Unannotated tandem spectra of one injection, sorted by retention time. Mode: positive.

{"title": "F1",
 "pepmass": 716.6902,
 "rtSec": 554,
 "mass": [59.0629, 343.2235, 370.3539, 391.2818, 687.5678, 687.6387, 711.5672, 716.6890],
 "int": [21, 7, 2, 2, 25, 4, 100, 19]}

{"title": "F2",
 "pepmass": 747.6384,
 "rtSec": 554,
 "mass": [59.0630, 343.2220, 370.3566, 436.3386, 687.5659, 687.6479, 711.5677, 716.6924, 723.6339, 723.6797, 747.6354],
 "int": [21, 5, 2, 3, 26, 5, 100, 31, 19, 3, 46]}

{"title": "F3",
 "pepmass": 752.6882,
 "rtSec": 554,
 "mass": [88.1129, 184.0732, 343.2239, 369.3504, 687.3926, 687.5676, 687.6445, 711.5667, 711.6500, 716.6879, 723.5023, 723.6370, 747.5554, 747.6393, 752.6871],
 "int": [5, 2, 5, 2, 2, 31, 6, 100, 2, 24, 3, 21, 2, 68, 10]}

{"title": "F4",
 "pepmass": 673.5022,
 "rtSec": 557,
 "mass": [147.1169, 161.1319, 175.1456, 215.1774, 243.2083, 257.2267, 259.2415, 287.2718, 303.2287, 329.2160, 358.3369, 360.3498, 367.3365, 369.3506, 370.3529, 371.3585, 515.4129, 636.5984, 638.6119, 647.4644, 647.5727, 671.5732],
 "int": [4, 4, 3, 3, 3, 3, 3, 3, 5, 3, 3, 14, 9, 100, 6, 3, 7, 4, 14, 5, 30, 35]}

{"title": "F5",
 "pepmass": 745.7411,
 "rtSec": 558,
 "mass": [88.1133, 184.0730, 215.1811, 259.2392, 361.3549, 367.3367, 369.3508, 641.6261, 644.6415, 661.6666, 671.5787, 679.6127, 696.5914, 706.6087, 706.7003, 734.5654, 734.6389, 734.6991, 745.7388],
 "int": [33, 6, 3, 2, 4, 8, 100, 40, 11, 4, 14, 34, 51, 8, 6, 8, 20, 3, 25]}

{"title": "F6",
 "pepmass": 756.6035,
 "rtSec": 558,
 "mass": [184.0737, 303.2345, 355.2515, 361.3588, 367.3357, 369.3513, 373.2612, 641.6318, 641.6699, 644.6364, 661.6559, 671.5756, 679.6177, 696.5913, 706.6188, 706.7045, 734.5654, 734.6401, 745.6023, 745.6953, 745.7440, 756.6033],
 "int": [12, 5, 14, 4, 7, 100, 7, 56, 5, 15, 6, 23, 39, 98, 6, 9, 13, 31, 3, 6, 47, 83]}

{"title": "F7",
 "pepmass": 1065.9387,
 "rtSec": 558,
 "mass": [149.0231, 167.0337, 261.1506, 279.1586, 355.2512, 360.3518, 369.3512, 391.2850, 640.6274, 641.6292, 671.5781, 675.6639, 679.6130, 696.5885, 734.5632, 734.6401, 745.7404, 756.6031, 1065.9434],
 "int": [8, 2, 2, 5, 5, 4, 14, 100, 43, 10, 4, 20, 6, 23, 2, 5, 9, 29, 16]}

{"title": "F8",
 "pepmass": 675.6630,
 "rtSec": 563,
 "mass": [360.3515, 638.5787, 640.6254, 641.6878, 641.9111, 642.0691, 642.1085, 642.2792, 642.4756, 642.6649, 642.8776, 658.6384, 675.6636],
 "int": [60, 3, 100, 5, 4, 3, 3, 12, 5, 3, 2, 6, 21]}

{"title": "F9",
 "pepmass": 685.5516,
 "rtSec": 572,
 "mass": [147.1156, 161.1317, 179.1406, 243.2091, 259.2415, 277.2137, 295.2258, 317.2082, 369.3499, 370.3524, 495.2607, 551.3199, 663.4511, 663.5656, 685.5460],
 "int": [3, 4, 3, 3, 2, 13, 31, 11, 100, 3, 2, 3, 7, 31, 97]}

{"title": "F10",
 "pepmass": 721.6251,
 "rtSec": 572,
 "mass": [59.0620, 277.2152, 295.2252, 317.2076, 369.3505, 370.3542, 663.4516, 663.5634, 685.4322, 685.5473, 685.6202, 721.6181],
 "int": [19, 6, 10, 12, 43, 5, 3, 21, 4, 100, 10, 73]}

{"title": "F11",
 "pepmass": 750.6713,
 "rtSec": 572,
 "mass": [88.1129, 277.2129, 295.2247, 317.2084, 369.3484, 370.3532, 663.4513, 663.5651, 685.4258, 685.5496, 685.6253, 721.4810, 721.6201, 750.6709],
 "int": [15, 2, 4, 5, 20, 2, 2, 13, 3, 62, 4, 12, 85, 100]}

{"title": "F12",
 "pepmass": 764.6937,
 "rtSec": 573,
 "mass": [102.1285, 184.0728, 369.3512, 467.4098, 491.4056, 575.5016, 579.5312, 663.5674, 685.4297, 685.5478, 721.4774, 721.6212, 750.5549, 750.6721],
 "int": [4, 4, 7, 6, 5, 5, 7, 7, 2, 31, 6, 38, 35, 100]}

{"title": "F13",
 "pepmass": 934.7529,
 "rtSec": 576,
 "mass": [59.0630, 151.0746, 184.0728, 191.1056, 337.2730, 339.2903, 369.3499, 599.5018, 613.4804, 623.4990, 625.5159, 654.6257, 689.5811, 750.7319, 751.6354, 768.5887, 768.6607, 768.7516, 876.6774, 899.7333, 917.7194, 934.7498],
 "int": [2, 2, 6, 2, 3, 1, 1, 1, 4, 31, 6, 3, 27, 1, 6, 33, 30, 2, 2, 1, 8, 100]}

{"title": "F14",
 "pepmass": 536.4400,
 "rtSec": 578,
 "mass": [119.0874, 143.0141, 149.0225, 157.0970, 159.1196, 161.0307, 219.0900, 279.1621, 301.1328, 329.2154, 391.2894, 413.2628, 436.3435, 444.3773, 475.3026, 476.8547, 478.3870, 492.3999, 515.4102, 532.4187, 532.4518, 536.4473],
 "int": [5, 26, 4, 5, 4, 4, 4, 6, 7, 25, 6, 97, 11, 4, 6, 5, 100, 47, 48, 4, 12, 9]}

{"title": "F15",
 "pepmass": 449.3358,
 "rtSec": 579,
 "mass": [59.0626, 149.0232, 167.0346, 191.0696, 279.1601, 391.2836],
 "int": [12, 100, 12, 4, 6, 11]}

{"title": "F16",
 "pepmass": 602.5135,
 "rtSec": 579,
 "mass": [88.1117, 149.0231, 167.0325, 190.0484, 191.0687, 209.0800, 212.1173, 279.1624, 391.2842, 393.1548, 449.3354, 602.5221],
 "int": [10, 100, 21, 2, 8, 14, 5, 11, 38, 2, 6, 4]}

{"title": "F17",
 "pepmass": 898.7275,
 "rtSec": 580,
 "mass": [595.4704, 597.4863, 620.4699, 875.7091, 892.7375, 895.8235],
 "int": [44, 91, 8, 30, 100, 6]}

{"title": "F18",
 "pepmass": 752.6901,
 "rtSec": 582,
 "mass": [88.1134, 155.0079, 161.1320, 217.1931, 233.2258, 253.2485, 261.1164, 297.2426, 369.3500, 497.2840, 579.5308, 665.4604, 665.5830, 665.6376, 682.6005, 682.6232, 694.5217, 694.5472, 694.6142, 752.6910],
 "int": [9, 2, 4, 2, 2, 3, 5, 9, 100, 2, 80, 3, 11, 2, 8, 11, 9, 6, 5, 19]}

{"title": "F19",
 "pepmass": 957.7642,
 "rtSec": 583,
 "mass": [866.7159, 871.6726, 921.6907, 921.7619, 933.7609, 957.7654],
 "int": [5, 11, 15, 11, 100, 19]}

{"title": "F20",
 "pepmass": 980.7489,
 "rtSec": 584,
 "mass": [291.2320, 655.4905, 866.7239, 871.6730, 898.6967, 921.6906, 921.7603, 933.7618, 957.6710, 957.7723, 963.7260, 980.7471],
 "int": [10, 11, 5, 10, 5, 14, 12, 95, 6, 35, 100, 44]}

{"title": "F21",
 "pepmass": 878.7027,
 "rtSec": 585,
 "mass": [184.0726, 517.4244, 519.4397, 521.4547, 571.4683, 599.5004, 601.5154, 723.6262, 799.6797, 808.5755, 816.7015, 821.6592, 878.6976],
 "int": [5, 4, 15, 6, 3, 11, 2, 3, 5, 8, 71, 100, 32]}

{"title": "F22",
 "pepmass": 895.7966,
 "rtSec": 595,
 "mass": [261.2212, 262.2243, 263.2365, 337.2733, 338.2767, 595.4703, 596.4734, 597.4846, 598.4874, 599.5004, 600.5027, 601.5173, 602.5187, 860.7173, 878.7254, 892.8848],
 "int": [6, 3, 4, 4, 2, 6, 12, 62, 92, 49, 73, 3, 5, 12, 100, 6]}

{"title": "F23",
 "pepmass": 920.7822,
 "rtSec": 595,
 "mass": [337.2726, 573.4865, 574.4897, 575.4932, 596.4746, 597.4858, 598.4899, 599.4999, 600.5049, 601.5094, 621.4847, 622.4882, 623.4996, 624.5053, 625.5145, 649.5115, 860.7218, 878.7262, 885.7236, 895.7557, 903.7361, 917.8037],
 "int": [9, 8, 16, 13, 6, 67, 100, 93, 76, 18, 6, 12, 59, 8, 30, 5, 5, 29, 6, 21, 59, 6]}

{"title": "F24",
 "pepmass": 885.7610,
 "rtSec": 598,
 "mass": [59.0629, 559.4704, 561.4882, 583.4686, 585.4861, 587.5033, 597.4861, 599.5008, 601.5197, 839.7047, 849.6906, 856.7335, 865.7258, 882.7520, 885.7620],
 "int": [11, 5, 2, 3, 23, 12, 10, 17, 3, 2, 16, 29, 14, 86, 100]}

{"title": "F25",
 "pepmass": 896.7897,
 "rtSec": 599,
 "mass": [574.4901, 575.4949, 577.5171, 596.4749, 597.4864, 598.4912, 599.5007, 600.5075, 601.5126, 603.5253, 861.7246, 879.7382, 882.7480, 885.6699, 885.7609, 888.7573, 893.8854],
 "int": [3, 4, 5, 2, 17, 24, 100, 18, 29, 2, 4, 57, 2, 2, 4, 9, 3]}

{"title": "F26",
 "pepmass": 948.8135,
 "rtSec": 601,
 "mass": [313.2723, 337.2742, 573.4857, 575.4995, 595.4699, 597.4865, 599.5013, 600.5061, 601.5135, 621.4858, 623.5004, 649.5120, 650.5200, 651.5239, 859.7154, 877.7238, 894.7516, 931.7593],
 "int": [2, 5, 24, 25, 9, 74, 64, 5, 11, 10, 5, 3, 6, 7, 5, 32, 100, 9]}

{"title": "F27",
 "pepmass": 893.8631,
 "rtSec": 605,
 "mass": [315.2418, 573.4874, 597.4800, 876.7085],
 "int": [19, 100, 51, 31]}

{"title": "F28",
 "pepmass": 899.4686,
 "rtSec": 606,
 "mass": [597.4862, 598.4891, 599.4958, 600.5037, 601.5090, 602.5134, 603.5236, 604.5259, 864.7383, 881.7480, 882.7505, 893.6853, 896.8951],
 "int": [3, 13, 34, 70, 100, 81, 25, 17, 6, 10, 72, 9, 4]}

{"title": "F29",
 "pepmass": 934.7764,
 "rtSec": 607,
 "mass": [637.5117, 900.7755, 911.7759, 917.6933, 917.8160, 934.7743],
 "int": [2, 5, 30, 100, 6, 26]}

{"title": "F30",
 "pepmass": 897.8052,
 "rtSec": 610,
 "mass": [261.2212, 263.2368, 337.2735, 338.2768, 339.2885, 575.5012, 576.5051, 597.4858, 598.4890, 599.4998, 600.5029, 601.5175, 602.5193, 603.5303, 604.5353, 623.5010, 624.5045, 862.7319, 879.7375, 880.7408, 894.8936],
 "int": [4, 4, 4, 2, 2, 6, 11, 26, 45, 75, 100, 31, 51, 2, 3, 2, 5, 10, 2, 96, 6]}

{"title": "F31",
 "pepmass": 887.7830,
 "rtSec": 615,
 "mass": [264.2682, 580.8268, 581.8295, 585.4857, 586.5832, 587.5012, 589.5159, 597.4832, 599.4981, 601.5151, 866.8300, 867.7413, 877.7224, 884.7645, 884.8359, 885.2838, 887.7767],
 "int": [2, 2, 2, 2, 3, 12, 5, 5, 7, 2, 10, 5, 100, 37, 2, 3, 13]}

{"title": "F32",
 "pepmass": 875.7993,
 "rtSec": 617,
 "mass": [574.4882, 575.4960, 576.5036, 577.5084, 578.5118, 579.5224, 580.5255, 599.4999, 600.5046, 601.5085, 602.5120, 603.5221, 604.5272, 840.7364, 858.7505, 872.9710],
 "int": [7, 23, 61, 100, 79, 10, 8, 6, 29, 65, 58, 5, 5, 5, 61, 4]}

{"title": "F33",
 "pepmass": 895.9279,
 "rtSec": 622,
 "mass": [561.4861, 563.5021, 573.4827, 575.5006, 577.5193, 587.5021, 601.5176, 603.5320, 843.7395, 860.7665],
 "int": [24, 26, 3, 8, 2, 13, 22, 9, 4, 100]}

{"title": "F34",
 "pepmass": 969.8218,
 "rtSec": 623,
 "mass": [88.1140, 623.4975, 903.7385],
 "int": [15, 2, 100]}

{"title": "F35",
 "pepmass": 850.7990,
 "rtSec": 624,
 "mass": [549.4858, 550.4901, 551.4990, 552.5057, 553.5089, 575.5020, 576.5060, 577.5098, 578.5204, 579.5235, 603.5310, 604.5362, 605.5383, 833.7478, 848.0538, 848.7664],
 "int": [16, 16, 47, 35, 35, 50, 77, 100, 6, 7, 6, 5, 7, 3, 2, 4]}

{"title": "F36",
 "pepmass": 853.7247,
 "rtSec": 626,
 "mass": [147.1172, 161.1325, 243.2106, 287.2721, 369.3517, 688.6004, 853.7218],
 "int": [2, 3, 3, 2, 100, 19, 77]}

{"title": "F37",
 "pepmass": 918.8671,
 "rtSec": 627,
 "mass": [601.5144, 603.5299, 612.8844, 613.8889, 614.8931, 615.8992],
 "int": [9, 7, 10, 100, 82, 6]}

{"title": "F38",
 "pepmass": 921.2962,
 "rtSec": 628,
 "mass": [612.8828, 613.8908, 614.8948, 615.8978, 616.9008, 918.3492, 919.3536],
 "int": [6, 68, 100, 59, 47, 8, 26]}

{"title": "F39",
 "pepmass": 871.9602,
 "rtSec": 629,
 "mass": [133.0992, 135.1187, 145.1008, 147.1155, 147.1300, 149.1357, 161.1322, 163.1487, 165.1658, 175.1475, 179.1828, 187.1416, 189.1643, 201.1662, 203.1794, 215.1768, 233.2285, 257.2245, 259.2386, 369.3166, 369.3502, 575.4804],
 "int": [7, 15, 4, 14, 3, 6, 17, 4, 2, 8, 2, 3, 6, 4, 3, 9, 3, 5, 6, 3, 100, 6]}

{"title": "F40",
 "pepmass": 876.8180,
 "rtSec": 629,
 "mass": [263.2359, 369.3516, 575.5017, 576.5057, 577.5102, 578.5207, 579.5236, 601.5181, 602.5212, 603.5247, 604.5364, 605.5394, 841.7512, 859.7624, 873.9799],
 "int": [2, 5, 22, 72, 97, 69, 73, 19, 80, 100, 3, 4, 3, 22, 5]}

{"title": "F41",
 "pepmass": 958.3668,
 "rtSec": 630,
 "mass": [59.0633, 102.1292, 287.2376, 337.2729, 339.2894, 341.3057, 577.5167, 601.5139, 603.5327, 623.5005, 625.5155, 627.5341, 651.5312, 907.7687, 924.7968, 925.3089, 958.3699],
 "int": [3, 10, 2, 2, 2, 2, 15, 4, 45, 9, 16, 11, 8, 13, 100, 3, 26]}

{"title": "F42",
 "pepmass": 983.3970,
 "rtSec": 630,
 "mass": [88.1140, 577.5182, 601.5193, 603.5317, 623.4937, 625.5175, 627.5341, 651.5325, 907.7700, 924.7935, 925.3078, 958.3652, 958.7105, 958.8746, 983.3945],
 "int": [6, 12, 3, 30, 6, 13, 10, 5, 11, 100, 4, 91, 2, 68, 40]}

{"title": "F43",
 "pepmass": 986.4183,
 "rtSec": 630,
 "mass": [88.1136, 102.1288, 103.1316, 577.5143, 601.5132, 603.5293, 623.5026, 625.5187, 627.5366, 651.5248, 907.7691, 924.3104, 924.7956, 958.3683, 958.7885, 958.8723, 983.2556, 983.3935, 983.7430, 983.8354, 983.8695, 986.4124],
 "int": [17, 5, 1, 3, 1, 8, 1, 3, 3, 2, 4, 1, 30, 22, 2, 20, 1, 22, 6, 1, 4, 100]}

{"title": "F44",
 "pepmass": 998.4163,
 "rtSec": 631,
 "mass": [102.1292, 116.1451, 603.5293, 907.7772, 924.7966, 958.3715, 958.8716, 983.3889, 983.8749, 986.4094, 986.8242, 986.8961, 998.4192],
 "int": [3, 2, 3, 2, 17, 12, 11, 13, 4, 100, 2, 13, 11]}

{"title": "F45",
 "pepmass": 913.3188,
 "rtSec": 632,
 "mass": [147.1165, 161.1320, 243.2097, 257.2258, 259.2413, 264.2679, 287.2732, 369.3515, 592.5360, 607.8520, 608.8591, 609.8653, 610.8708, 611.8771, 612.8847, 613.8887, 614.6198, 615.6245, 714.6153, 894.8600, 895.8652, 913.3193],
 "int": [1, 1, 1, 1, 1, 1, 1, 26, 1, 2, 19, 22, 17, 12, 7, 3, 1, 1, 5, 3, 5, 100]}

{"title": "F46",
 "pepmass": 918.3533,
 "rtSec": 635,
 "mass": [612.8842, 613.8889, 614.8962, 862.7822, 918.3466],
 "int": [10, 80, 10, 4, 100]}

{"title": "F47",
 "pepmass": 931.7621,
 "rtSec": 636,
 "mass": [577.5167, 599.5015, 601.5170, 603.5308, 605.5472, 625.5170, 627.5299, 629.5463, 631.5632, 653.5453, 909.7841, 926.8129, 931.7683],
 "int": [4, 2, 4, 8, 5, 4, 13, 10, 2, 4, 9, 57, 100]}

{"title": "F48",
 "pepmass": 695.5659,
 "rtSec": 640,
 "mass": [327.2286, 369.3509, 371.3567, 372.3592, 580.5367, 673.5867, 695.5712],
 "int": [5, 14, 1, 1, 3, 15, 100]}

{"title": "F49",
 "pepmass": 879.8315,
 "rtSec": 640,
 "mass": [265.2512, 575.5009, 576.5046, 577.5157, 578.5190, 579.5260, 580.5264, 581.5390, 582.5400, 603.5322, 604.5361, 605.5390, 606.5409, 876.7961],
 "int": [3, 23, 3, 100, 21, 52, 26, 6, 4, 75, 10, 24, 18, 9]}

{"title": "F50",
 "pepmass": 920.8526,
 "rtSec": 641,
 "mass": [88.1126, 577.5145, 578.5189, 579.5225, 580.5269, 581.5357, 582.5430, 603.5317, 604.5356, 605.5380, 606.5420, 879.8084, 920.8563],
 "int": [5, 12, 16, 24, 18, 3, 3, 6, 8, 16, 16, 100, 32]}

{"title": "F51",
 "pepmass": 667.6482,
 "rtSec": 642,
 "mass": [135.1168, 147.1167, 161.1323, 175.1478, 243.2103, 369.3502, 370.3538],
 "int": [3, 4, 5, 2, 3, 100, 98]}

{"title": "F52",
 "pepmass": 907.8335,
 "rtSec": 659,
 "mass": [59.0627, 579.5343, 601.5184, 605.5449, 606.5519, 607.5569, 608.5640, 871.7708, 894.8441, 907.8448],
 "int": [3, 2, 3, 2, 3, 3, 3, 100, 52, 40]}

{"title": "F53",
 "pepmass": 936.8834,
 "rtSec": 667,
 "mass": [88.1131, 369.3509, 391.2855, 397.3820, 492.4058, 551.5069, 579.5333, 593.5478, 607.5648, 694.6476, 880.7277, 880.8315, 936.8896],
 "int": [8, 12, 2, 14, 4, 3, 87, 25, 35, 10, 6, 100, 62]}

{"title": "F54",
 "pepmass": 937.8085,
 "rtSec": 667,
 "mass": [88.1128, 369.3512, 397.3824, 492.4058, 579.5331, 593.5479, 606.5476, 607.5643, 634.5876, 636.5925, 694.6482, 880.7180, 880.8304, 934.8047, 937.8187],
 "int": [1, 1, 1, 1, 10, 3, 1, 5, 1, 1, 1, 1, 17, 1, 100]}

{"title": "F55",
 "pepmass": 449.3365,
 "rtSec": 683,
 "mass": [59.0621, 59.8965, 132.1381],
 "int": [100, 2, 77]}

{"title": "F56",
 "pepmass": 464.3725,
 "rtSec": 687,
 "mass": [74.0986, 163.1112, 165.0903, 177.0924, 205.1235, 301.1394, 383.3388, 413.2647, 429.2482, 429.3696],
 "int": [4, 3, 13, 3, 2, 7, 2, 100, 4, 43]}

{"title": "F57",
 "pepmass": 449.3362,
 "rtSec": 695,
 "mass": [59.0628, 195.0145, 218.0728, 237.0664, 238.0688, 260.9830, 261.1088, 261.1328, 280.1175, 449.3375],
 "int": [100, 2, 2, 4, 2, 3, 13, 11, 2, 35]}

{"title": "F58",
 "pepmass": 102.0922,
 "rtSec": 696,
 "mass": [57.0723, 58.0678, 60.0468, 60.0831, 74.0976, 102.0916],
 "int": [2, 8, 100, 91, 4, 44]}

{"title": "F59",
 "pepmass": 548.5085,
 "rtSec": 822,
 "mass": [107.0490, 149.0595, 163.1117, 167.0696, 205.1237, 219.1755, 227.1293, 419.3509, 451.3675, 468.3890, 475.4138, 531.4098, 531.4797, 548.5021],
 "int": [4, 49, 8, 14, 3, 4, 2, 91, 3, 6, 100, 8, 9, 75]}

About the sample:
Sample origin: Homo sapiens
Study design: Human plasma lipidomics after dietary interventions: a saturated versus monounsaturated fat diet for 4 weeks, or overfeeding for 2 weeks. Runs are mostly individual plasma samples plus reference pooled samples.
Material: plasma
Data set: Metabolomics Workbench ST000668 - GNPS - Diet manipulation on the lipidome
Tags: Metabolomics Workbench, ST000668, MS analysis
